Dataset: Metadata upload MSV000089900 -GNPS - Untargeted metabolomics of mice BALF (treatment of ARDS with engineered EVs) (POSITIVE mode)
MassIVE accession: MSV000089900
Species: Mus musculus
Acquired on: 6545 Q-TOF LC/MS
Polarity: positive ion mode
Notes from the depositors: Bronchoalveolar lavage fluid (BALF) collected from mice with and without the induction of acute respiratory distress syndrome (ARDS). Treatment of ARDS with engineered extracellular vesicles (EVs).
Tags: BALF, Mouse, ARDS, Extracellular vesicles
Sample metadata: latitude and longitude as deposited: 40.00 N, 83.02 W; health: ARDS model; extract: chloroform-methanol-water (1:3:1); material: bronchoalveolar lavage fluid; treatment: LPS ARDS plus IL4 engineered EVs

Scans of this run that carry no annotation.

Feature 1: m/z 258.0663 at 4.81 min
Mz:84.9602 | intensity:413
Mz:88.9517 | intensity:609
Mz:128.0008 | intensity:999
Mz:135.0829 | intensity:824
Mz:156.0312 | intensity:340
Mz:193.0315 | intensity:616
Mz:197.8837 | intensity:316
Mz:210.0469 | intensity:750
Mz:222.9125 | intensity:333
Mz:258.0659 | intensity:459

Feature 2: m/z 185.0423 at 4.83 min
Mz:74.9312 | intensity:247
Mz:88.9510 | intensity:170
Mz:106.9729 | intensity:147
Mz:107.9239 | intensity:167
Mz:120.9557 | intensity:384
Mz:122.9675 | intensity:398
Mz:136.9842 | intensity:999
Mz:152.9799 | intensity:607
Mz:166.9563 | intensity:275
Mz:166.9964 | intensity:255

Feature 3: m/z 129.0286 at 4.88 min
Mz:76.9988 | intensity:35
Mz:84.9604 | intensity:127
Mz:85.0140 | intensity:34
Mz:85.0249 | intensity:65
Mz:97.0032 | intensity:170
Mz:100.9312 | intensity:120
Mz:100.9888 | intensity:35
Mz:109.0244 | intensity:92
Mz:111.0365 | intensity:80
Mz:129.0306 | intensity:999

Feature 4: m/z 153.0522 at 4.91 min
Mz:74.9302 | intensity:259
Mz:88.9538 | intensity:999
Mz:90.9930 | intensity:350
Mz:93.0125 | intensity:727
Mz:102.9432 | intensity:460
Mz:104.9562 | intensity:380
Mz:105.0107 | intensity:362
Mz:120.9562 | intensity:463
Mz:121.0053 | intensity:603
Mz:136.9304 | intensity:291

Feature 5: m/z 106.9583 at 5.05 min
Mz:56.9636 | intensity:56
Mz:59.0074 | intensity:638
Mz:60.9843 | intensity:142
Mz:62.9807 | intensity:44
Mz:74.9314 | intensity:999
Mz:75.0028 | intensity:699
Mz:77.0164 | intensity:144
Mz:78.9829 | intensity:174
Mz:88.9527 | intensity:281
Mz:89.0205 | intensity:285

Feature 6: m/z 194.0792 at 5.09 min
Mz:56.9635 | intensity:24
Mz:60.0812 | intensity:78
Mz:84.9592 | intensity:15
Mz:133.9128 | intensity:64
Mz:135.0440 | intensity:39
Mz:159.9003 | intensity:15
Mz:162.9846 | intensity:47
Mz:175.9666 | intensity:71
Mz:194.0790 | intensity:999

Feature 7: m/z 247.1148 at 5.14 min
Mz:84.9598 | intensity:149
Mz:155.0398 | intensity:110
Mz:170.9278 | intensity:84
Mz:171.9273 | intensity:102
Mz:174.9477 | intensity:70
Mz:184.8843 | intensity:149
Mz:214.9998 | intensity:78
Mz:215.0883 | intensity:999
Mz:228.9264 | intensity:101
Mz:247.1140 | intensity:263

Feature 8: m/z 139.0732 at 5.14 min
Mz:51.0042 | intensity:80
Mz:59.0067 | intensity:111
Mz:74.9304 | intensity:999
Mz:78.9845 | intensity:73
Mz:84.9602 | intensity:85
Mz:88.9541 | intensity:170
Mz:95.0447 | intensity:79
Mz:120.9523 | intensity:217
Mz:121.0058 | intensity:175
Mz:134.9407 | intensity:73

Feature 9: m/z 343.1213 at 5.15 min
Mz:70.0621 | intensity:61
Mz:136.9288 | intensity:56
Mz:173.0491 | intensity:593
Mz:183.1509 | intensity:65
Mz:209.0262 | intensity:999
Mz:266.8585 | intensity:67
Mz:275.0842 | intensity:87
Mz:278.9285 | intensity:66
Mz:307.1020 | intensity:62
Mz:307.1422 | intensity:398

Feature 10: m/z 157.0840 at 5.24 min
Mz:92.9753 | intensity:165
Mz:124.9289 | intensity:109
Mz:138.9501 | intensity:26
Mz:157.0814 | intensity:999

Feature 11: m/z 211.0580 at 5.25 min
Mz:68.9831 | intensity:348
Mz:80.9465 | intensity:500
Mz:84.9585 | intensity:999
Mz:148.9305 | intensity:275
Mz:150.9644 | intensity:254
Mz:173.0489 | intensity:469
Mz:174.9543 | intensity:400
Mz:183.8800 | intensity:428
Mz:192.9339 | intensity:406
Mz:211.0552 | intensity:395

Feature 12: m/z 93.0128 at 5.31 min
Mz:60.9485 | intensity:9
Mz:60.9793 | intensity:46
Mz:62.9856 | intensity:81
Mz:74.9298 | intensity:18
Mz:75.0026 | intensity:79
Mz:75.0643 | intensity:7
Mz:84.9592 | intensity:13
Mz:93.0123 | intensity:999

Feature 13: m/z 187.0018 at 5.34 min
Mz:68.9829 | intensity:505
Mz:74.9307 | intensity:80
Mz:86.9922 | intensity:93
Mz:124.9660 | intensity:74
Mz:136.9310 | intensity:999
Mz:136.9713 | intensity:107
Mz:138.9810 | intensity:194
Mz:141.0373 | intensity:131
Mz:145.9687 | intensity:61
Mz:168.9880 | intensity:65

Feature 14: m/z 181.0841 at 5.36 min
Mz:84.9594 | intensity:999
Mz:88.9518 | intensity:95
Mz:100.9380 | intensity:60
Mz:116.9319 | intensity:300
Mz:123.0404 | intensity:130
Mz:133.0032 | intensity:68
Mz:134.9417 | intensity:298
Mz:150.9633 | intensity:44
Mz:162.9362 | intensity:155
Mz:181.0869 | intensity:149

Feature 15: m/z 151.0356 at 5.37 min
Mz:68.9816 | intensity:132
Mz:84.9587 | intensity:205
Mz:86.9653 | intensity:162
Mz:88.9990 | intensity:999
Mz:103.0136 | intensity:888
Mz:104.9415 | intensity:165
Mz:104.9948 | intensity:137
Mz:118.9849 | intensity:205
Mz:119.0077 | intensity:236
Mz:133.0262 | intensity:369

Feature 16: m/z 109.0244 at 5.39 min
Mz:72.0102 | intensity:47
Mz:76.9277 | intensity:392
Mz:76.9967 | intensity:38
Mz:79.0135 | intensity:360
Mz:90.9810 | intensity:103
Mz:92.9761 | intensity:113
Mz:100.0163 | intensity:46
Mz:107.0026 | intensity:20
Mz:109.0245 | intensity:999

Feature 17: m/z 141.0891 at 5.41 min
Mz:55.0520 | intensity:334
Mz:74.9313 | intensity:328
Mz:76.9280 | intensity:999
Mz:80.9486 | intensity:647
Mz:91.8589 | intensity:147
Mz:95.0099 | intensity:198
Mz:97.0380 | intensity:156
Mz:108.9223 | intensity:155
Mz:109.0212 | intensity:421
Mz:122.9117 | intensity:150

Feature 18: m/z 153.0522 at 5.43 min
Mz:64.9537 | intensity:787
Mz:69.0688 | intensity:628
Mz:74.9313 | intensity:381
Mz:88.9500 | intensity:999
Mz:90.9928 | intensity:600
Mz:95.0075 | intensity:543
Mz:120.9592 | intensity:294
Mz:121.0060 | intensity:273
Mz:126.9312 | intensity:523
Mz:136.9343 | intensity:451

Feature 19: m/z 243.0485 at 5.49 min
Mz:84.9607 | intensity:572
Mz:88.9498 | intensity:379
Mz:145.9109 | intensity:504
Mz:178.8822 | intensity:342
Mz:194.9747 | intensity:426
Mz:198.1111 | intensity:470
Mz:206.9287 | intensity:699
Mz:208.9247 | intensity:419
Mz:224.9124 | intensity:615
Mz:243.0476 | intensity:999

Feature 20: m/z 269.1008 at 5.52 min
Mz:108.9542 | intensity:411
Mz:116.9282 | intensity:426
Mz:173.0651 | intensity:387
Mz:181.0814 | intensity:722
Mz:190.9402 | intensity:407
Mz:202.9409 | intensity:563
Mz:204.8903 | intensity:453
Mz:218.9379 | intensity:999
Mz:250.9079 | intensity:636
Mz:269.0973 | intensity:916

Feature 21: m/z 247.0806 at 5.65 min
Mz:186.9851 | intensity:70
Mz:203.9336 | intensity:79
Mz:204.2586 | intensity:82
Mz:210.9054 | intensity:44
Mz:214.9157 | intensity:326
Mz:214.9942 | intensity:72
Mz:229.0157 | intensity:140
Mz:229.0648 | intensity:75
Mz:231.9600 | intensity:98
Mz:247.0798 | intensity:999

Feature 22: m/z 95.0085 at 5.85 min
Mz:76.9296 | intensity:28
Mz:76.9629 | intensity:66
Mz:76.9972 | intensity:86
Mz:86.0188 | intensity:60
Mz:86.0451 | intensity:6
Mz:88.9514 | intensity:112
Mz:92.9944 | intensity:191
Mz:95.0082 | intensity:999

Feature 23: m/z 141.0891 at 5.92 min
Mz:68.9806 | intensity:226
Mz:76.9273 | intensity:999
Mz:78.9835 | intensity:649
Mz:79.0132 | intensity:255
Mz:90.9786 | intensity:642
Mz:95.0475 | intensity:635
Mz:96.9571 | intensity:102
Mz:110.0394 | intensity:153
Mz:117.9324 | intensity:719
Mz:122.9408 | intensity:460

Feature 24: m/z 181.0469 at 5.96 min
Mz:84.9588 | intensity:194
Mz:116.9839 | intensity:96
Mz:130.9627 | intensity:88
Mz:134.9431 | intensity:284
Mz:149.0046 | intensity:183
Mz:150.0270 | intensity:39
Mz:162.9352 | intensity:113
Mz:163.0123 | intensity:39
Mz:170.9399 | intensity:40
Mz:181.0476 | intensity:999

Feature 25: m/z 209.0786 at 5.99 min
Mz:111.0053 | intensity:778
Mz:121.0614 | intensity:484
Mz:132.0408 | intensity:392
Mz:163.0129 | intensity:344
Mz:164.9681 | intensity:618
Mz:172.9405 | intensity:795
Mz:191.0448 | intensity:772
Mz:192.0983 | intensity:524
Mz:196.9157 | intensity:407
Mz:209.0786 | intensity:999

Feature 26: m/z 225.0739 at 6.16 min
Mz:74.9311 | intensity:357
Mz:84.9595 | intensity:986
Mz:100.9884 | intensity:365
Mz:123.0099 | intensity:381
Mz:126.9571 | intensity:560
Mz:160.9420 | intensity:999
Mz:179.9474 | intensity:364
Mz:180.9141 | intensity:317
Mz:206.9040 | intensity:611
Mz:225.0738 | intensity:650

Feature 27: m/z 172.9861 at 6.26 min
Mz:60.0812 | intensity:877
Mz:78.9646 | intensity:185
Mz:82.9788 | intensity:166
Mz:106.9526 | intensity:337
Mz:114.0933 | intensity:434
Mz:124.9640 | intensity:999
Mz:138.9295 | intensity:212
Mz:140.9571 | intensity:181
Mz:141.0010 | intensity:190
Mz:154.9717 | intensity:854

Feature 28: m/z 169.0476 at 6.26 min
Mz:60.9839 | intensity:77
Mz:76.9953 | intensity:88
Mz:98.9844 | intensity:73
Mz:108.9743 | intensity:100
Mz:114.9876 | intensity:53
Mz:118.9213 | intensity:999
Mz:119.0099 | intensity:258
Mz:122.9673 | intensity:98
Mz:133.0261 | intensity:84
Mz:136.9305 | intensity:758

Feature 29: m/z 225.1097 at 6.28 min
Mz:84.9603 | intensity:301
Mz:136.9312 | intensity:404
Mz:156.9584 | intensity:340
Mz:156.9843 | intensity:666
Mz:158.9006 | intensity:390
Mz:160.9353 | intensity:345
Mz:192.9149 | intensity:335
Mz:192.9388 | intensity:349
Mz:207.0982 | intensity:593
Mz:225.1098 | intensity:999

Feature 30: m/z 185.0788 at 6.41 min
Mz:88.9518 | intensity:370
Mz:103.0360 | intensity:290
Mz:104.9584 | intensity:518
Mz:120.9561 | intensity:578
Mz:122.9687 | intensity:600
Mz:136.9832 | intensity:982
Mz:148.9599 | intensity:599
Mz:152.9025 | intensity:400
Mz:152.9807 | intensity:999
Mz:185.0804 | intensity:505

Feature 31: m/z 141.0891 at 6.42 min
Mz:56.9669 | intensity:808
Mz:76.9275 | intensity:417
Mz:79.0134 | intensity:987
Mz:79.0351 | intensity:81
Mz:79.0595 | intensity:31
Mz:80.9900 | intensity:144
Mz:81.9334 | intensity:339
Mz:87.9424 | intensity:999
Mz:87.9580 | intensity:130
Mz:120.9493 | intensity:142

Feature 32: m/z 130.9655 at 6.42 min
Mz:84.9595 | intensity:999
Mz:86.9736 | intensity:112
Mz:102.9982 | intensity:20
Mz:130.9656 | intensity:393

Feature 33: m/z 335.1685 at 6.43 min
Mz:189.0439 | intensity:152
Mz:203.0590 | intensity:77
Mz:233.0705 | intensity:217
Mz:239.8756 | intensity:64
Mz:247.0833 | intensity:69
Mz:257.8823 | intensity:59
Mz:274.9164 | intensity:74
Mz:303.1433 | intensity:999
Mz:317.0886 | intensity:62
Mz:335.1678 | intensity:507

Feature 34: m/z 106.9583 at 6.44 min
Mz:56.9627 | intensity:37
Mz:59.0070 | intensity:506
Mz:63.0019 | intensity:60
Mz:71.9266 | intensity:23
Mz:74.9304 | intensity:999
Mz:75.0020 | intensity:622
Mz:75.0475 | intensity:24
Mz:77.0173 | intensity:175
Mz:88.9492 | intensity:31
Mz:89.0176 | intensity:402

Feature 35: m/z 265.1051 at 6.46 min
Mz:85.9637 | intensity:206
Mz:86.0949 | intensity:244
Mz:97.1046 | intensity:281
Mz:98.9761 | intensity:338
Mz:153.9817 | intensity:272
Mz:177.0905 | intensity:330
Mz:197.0893 | intensity:245
Mz:197.8770 | intensity:523
Mz:202.8909 | intensity:458
Mz:265.1038 | intensity:999

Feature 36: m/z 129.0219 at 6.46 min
Mz:68.9836 | intensity:282
Mz:74.9508 | intensity:134
Mz:78.9841 | intensity:138
Mz:79.0115 | intensity:453
Mz:84.9590 | intensity:766
Mz:96.9335 | intensity:121
Mz:97.0040 | intensity:999
Mz:100.9311 | intensity:743
Mz:101.0103 | intensity:298
Mz:112.9431 | intensity:118

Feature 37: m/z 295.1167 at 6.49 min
Mz:136.0785 | intensity:280
Mz:136.9278 | intensity:277
Mz:162.0398 | intensity:288
Mz:166.9565 | intensity:188
Mz:207.0976 | intensity:633
Mz:212.9442 | intensity:185
Mz:216.9362 | intensity:355
Mz:244.9699 | intensity:267
Mz:258.9517 | intensity:374
Mz:295.1175 | intensity:999

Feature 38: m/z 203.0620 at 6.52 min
Mz:56.9644 | intensity:239
Mz:74.9288 | intensity:164
Mz:84.9601 | intensity:999
Mz:122.9671 | intensity:200
Mz:127.0056 | intensity:182
Mz:138.9644 | intensity:583
Mz:152.9788 | intensity:518
Mz:166.9980 | intensity:741
Mz:167.9065 | intensity:167
Mz:170.9880 | intensity:160

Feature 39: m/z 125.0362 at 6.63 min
Mz:60.9501 | intensity:48
Mz:68.9827 | intensity:351
Mz:75.0010 | intensity:97
Mz:77.0188 | intensity:48
Mz:92.9494 | intensity:106
Mz:92.9773 | intensity:293
Mz:93.0127 | intensity:295
Mz:106.9586 | intensity:193
Mz:107.0284 | intensity:964
Mz:125.0389 | intensity:999

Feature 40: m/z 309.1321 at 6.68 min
Mz:111.0034 | intensity:65
Mz:191.0638 | intensity:69
Mz:195.9320 | intensity:70
Mz:207.0986 | intensity:172
Mz:255.8864 | intensity:76
Mz:272.8591 | intensity:80
Mz:278.3367 | intensity:99
Mz:281.8547 | intensity:126
Mz:288.9081 | intensity:73
Mz:309.1317 | intensity:999

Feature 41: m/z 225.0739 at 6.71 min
Mz:84.9597 | intensity:999
Mz:121.0978 | intensity:230
Mz:156.9549 | intensity:251
Mz:160.9394 | intensity:649
Mz:169.0439 | intensity:209
Mz:188.9347 | intensity:199
Mz:188.9716 | intensity:181
Mz:192.9371 | intensity:342
Mz:192.9581 | intensity:244
Mz:207.8870 | intensity:312

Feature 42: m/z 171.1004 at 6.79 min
Mz:74.9299 | intensity:298
Mz:84.9580 | intensity:167
Mz:104.9594 | intensity:170
Mz:120.9524 | intensity:298
Mz:121.0041 | intensity:591
Mz:122.9692 | intensity:999
Mz:134.9418 | intensity:250
Mz:138.9646 | intensity:216
Mz:140.9794 | intensity:157
Mz:152.9808 | intensity:571

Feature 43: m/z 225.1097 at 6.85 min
Mz:116.9305 | intensity:113
Mz:178.9460 | intensity:93
Mz:179.0719 | intensity:46
Mz:192.9075 | intensity:56
Mz:192.9403 | intensity:95
Mz:193.0296 | intensity:46
Mz:200.9333 | intensity:108
Mz:206.8890 | intensity:89
Mz:208.9812 | intensity:46
Mz:225.1093 | intensity:999

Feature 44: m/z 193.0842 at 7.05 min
Mz:56.9633 | intensity:597
Mz:97.0062 | intensity:496
Mz:112.9871 | intensity:461
Mz:118.9399 | intensity:771
Mz:128.9410 | intensity:514
Mz:128.9668 | intensity:465
Mz:129.0007 | intensity:716
Mz:147.9166 | intensity:913
Mz:149.9006 | intensity:537
Mz:193.0834 | intensity:999

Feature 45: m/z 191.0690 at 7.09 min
Mz:80.9473 | intensity:506
Mz:83.0134 | intensity:117
Mz:84.9597 | intensity:999
Mz:96.9850 | intensity:110
Mz:98.9720 | intensity:141
Mz:119.0676 | intensity:223
Mz:142.9155 | intensity:175
Mz:144.9929 | intensity:187
Mz:158.9277 | intensity:123
Mz:172.9693 | intensity:165

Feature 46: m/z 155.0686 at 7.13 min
Mz:64.9994 | intensity:243
Mz:75.0023 | intensity:130
Mz:76.9973 | intensity:285
Mz:90.9030 | intensity:262
Mz:90.9790 | intensity:197
Mz:92.9924 | intensity:340
Mz:95.0090 | intensity:999
Mz:118.9202 | intensity:157
Mz:124.9634 | intensity:140
Mz:136.9304 | intensity:131

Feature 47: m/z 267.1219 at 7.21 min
Mz:70.0662 | intensity:160
Mz:89.0568 | intensity:136
Mz:123.0431 | intensity:189
Mz:172.9513 | intensity:146
Mz:179.1042 | intensity:450
Mz:187.8942 | intensity:252
Mz:209.0850 | intensity:373
Mz:216.9422 | intensity:301
Mz:217.9710 | intensity:197
Mz:267.1205 | intensity:999

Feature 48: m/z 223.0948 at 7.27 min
Mz:84.9590 | intensity:999
Mz:136.0471 | intensity:223
Mz:147.9339 | intensity:170
Mz:149.0244 | intensity:158
Mz:172.9577 | intensity:178
Mz:175.8973 | intensity:163
Mz:186.9710 | intensity:275
Mz:204.9832 | intensity:190
Mz:205.0836 | intensity:193
Mz:223.0949 | intensity:496

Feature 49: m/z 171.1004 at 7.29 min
Mz:74.9317 | intensity:636
Mz:104.9552 | intensity:143
Mz:116.9304 | intensity:429
Mz:119.0103 | intensity:288
Mz:120.9545 | intensity:217
Mz:122.9673 | intensity:999
Mz:134.9423 | intensity:151
Mz:135.0212 | intensity:214
Mz:152.9770 | intensity:339
Mz:171.1006 | intensity:964

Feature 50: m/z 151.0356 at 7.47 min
Mz:73.0038 | intensity:96
Mz:84.9578 | intensity:162
Mz:86.9576 | intensity:253
Mz:88.9977 | intensity:179
Mz:90.9045 | intensity:105
Mz:99.9463 | intensity:148
Mz:102.9470 | intensity:74
Mz:103.0153 | intensity:999
Mz:118.9852 | intensity:67
Mz:133.0259 | intensity:151

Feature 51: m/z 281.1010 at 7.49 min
Mz:83.0863 | intensity:165
Mz:87.0427 | intensity:177
Mz:212.9457 | intensity:550
Mz:216.9412 | intensity:468
Mz:217.9400 | intensity:173
Mz:230.9568 | intensity:999
Mz:230.9794 | intensity:314
Mz:231.0840 | intensity:259
Mz:249.9463 | intensity:192
Mz:281.0993 | intensity:711

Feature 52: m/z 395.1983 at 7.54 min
Mz:126.0681 | intensity:41
Mz:213.1115 | intensity:30
Mz:215.0925 | intensity:28
Mz:289.1225 | intensity:29
Mz:332.1765 | intensity:23
Mz:337.1306 | intensity:27
Mz:344.9022 | intensity:42
Mz:345.8194 | intensity:34
Mz:377.1792 | intensity:999
Mz:386.1394 | intensity:24

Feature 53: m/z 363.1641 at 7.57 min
Mz:186.0480 | intensity:29
Mz:188.9132 | intensity:67
Mz:266.9212 | intensity:63
Mz:279.8435 | intensity:50
Mz:294.7756 | intensity:43
Mz:312.9260 | intensity:85
Mz:331.1378 | intensity:860
Mz:332.1394 | intensity:55
Mz:344.8464 | intensity:47
Mz:363.1634 | intensity:999

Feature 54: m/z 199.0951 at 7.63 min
Mz:84.9597 | intensity:587
Mz:120.9516 | intensity:999
Mz:122.9677 | intensity:391
Mz:124.9376 | intensity:400
Mz:137.0349 | intensity:412
Mz:144.9628 | intensity:570
Mz:144.9774 | intensity:811
Mz:150.9648 | intensity:846
Mz:166.9586 | intensity:731
Mz:199.0929 | intensity:719

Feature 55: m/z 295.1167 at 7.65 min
Mz:73.0292 | intensity:112
Mz:74.9326 | intensity:63
Mz:207.0983 | intensity:196
Mz:216.9711 | intensity:90
Mz:222.9868 | intensity:85
Mz:226.9623 | intensity:179
Mz:232.9540 | intensity:64
Mz:249.1123 | intensity:75
Mz:277.0607 | intensity:71
Mz:295.1159 | intensity:999

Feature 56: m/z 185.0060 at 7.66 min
Mz:138.9081 | intensity:66
Mz:152.9429 | intensity:69
Mz:152.9791 | intensity:287
Mz:153.0275 | intensity:110
Mz:154.9241 | intensity:66
Mz:162.0858 | intensity:50
Mz:166.9935 | intensity:124
Mz:167.0378 | intensity:66
Mz:167.9378 | intensity:164
Mz:185.0065 | intensity:999

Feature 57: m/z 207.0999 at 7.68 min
Mz:81.9521 | intensity:194
Mz:84.9621 | intensity:999
Mz:97.9428 | intensity:232
Mz:100.9880 | intensity:168
Mz:137.9232 | intensity:215
Mz:142.9816 | intensity:363
Mz:154.9645 | intensity:296
Mz:157.9152 | intensity:269
Mz:174.9666 | intensity:273
Mz:178.9603 | intensity:326

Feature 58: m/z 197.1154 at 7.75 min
Mz:88.9975 | intensity:752
Mz:98.9832 | intensity:650
Mz:106.9801 | intensity:848
Mz:117.0304 | intensity:829
Mz:132.9888 | intensity:693
Mz:143.9975 | intensity:739
Mz:164.9471 | intensity:999
Mz:166.9821 | intensity:630
Mz:168.9162 | intensity:631
Mz:178.9561 | intensity:716

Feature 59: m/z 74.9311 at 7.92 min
Mz:65.9771 | intensity:92
Mz:66.8926 | intensity:7
Mz:74.9307 | intensity:999

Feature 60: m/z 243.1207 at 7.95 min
Mz:60.0826 | intensity:236
Mz:84.9591 | intensity:807
Mz:121.0292 | intensity:305
Mz:160.9365 | intensity:355
Mz:166.9403 | intensity:374
Mz:192.9397 | intensity:365
Mz:206.8978 | intensity:272
Mz:206.9261 | intensity:257
Mz:208.8914 | intensity:421
Mz:243.1215 | intensity:999
